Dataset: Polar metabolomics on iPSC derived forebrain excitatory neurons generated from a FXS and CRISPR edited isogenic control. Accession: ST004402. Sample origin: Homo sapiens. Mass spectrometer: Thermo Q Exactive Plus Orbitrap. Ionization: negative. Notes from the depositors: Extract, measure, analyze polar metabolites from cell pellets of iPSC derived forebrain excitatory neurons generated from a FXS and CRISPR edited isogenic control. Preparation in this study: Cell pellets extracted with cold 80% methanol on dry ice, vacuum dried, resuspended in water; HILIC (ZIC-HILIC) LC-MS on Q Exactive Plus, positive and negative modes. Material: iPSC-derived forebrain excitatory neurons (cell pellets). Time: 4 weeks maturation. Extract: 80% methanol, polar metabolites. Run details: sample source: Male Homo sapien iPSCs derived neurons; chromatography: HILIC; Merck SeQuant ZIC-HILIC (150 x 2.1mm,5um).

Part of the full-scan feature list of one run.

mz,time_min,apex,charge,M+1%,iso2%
228.053,0.06,5.3e4,-,-,-
254.080,0.06,4.0e4,-,-,-
132.029,0.11,5.8e4,-,-,-
163.025,0.11,5.6e4,-,-,-
106.075,0.11,4.4e4,-,-,-
224.069,0.11,4.4e4,-,-,-
126.066,0.13,5.3e4,-,-,-
106.048,0.18,9.5e4,-,-,-
191.118,0.18,5.6e4,-,-,-
121.029,0.20,1.8e5,-,-,-
124.039,0.23,5.7e4,-,-,-
96.968,0.23,5.3e4,-,-,-
80.010,0.25,4.7e4,-,-,-
157.086,0.25,3.6e4,-,-,-
147.019,0.28,4.1e4,-,-,-
165.018,0.28,3.5e4,-,-,-
172.957,0.30,8.2e4,-,-,-
214.109,0.30,7.9e4,-,-,-
204.052,0.30,5.1e4,-,-,-
194.056,0.33,7.3e4,-,-,-
166.025,0.33,7.0e4,-,-,-
175.098,0.33,6.7e4,-,-,-
125.054,0.33,6.7e4,-,-,-
182.056,0.33,5.8e4,-,-,-
126.055,0.33,5.1e4,-,-,-
147.038,0.33,4.8e4,-,-,-
205.109,0.33,4.7e4,-,-,-
195.052,0.33,4.6e4,-,-,-
234.063,0.33,3.9e4,-,-,-
225.053,0.33,3.4e4,-,-,-
121.028,0.40,1.8e5,-,-,-
141.020,0.40,6.0e4,-,-,-
93.019,0.40,5.8e4,-,-,-
88.039,0.40,5.6e4,-,-,-
139.006,0.40,5.0e4,-,-,-
99.055,0.42,5.8e4,-,-,-
171.030,0.42,5.5e4,-,-,-
181.072,0.42,5.1e4,-,-,-
77.013,0.42,4.7e4,-,-,-
163.050,0.42,4.4e4,-,-,-
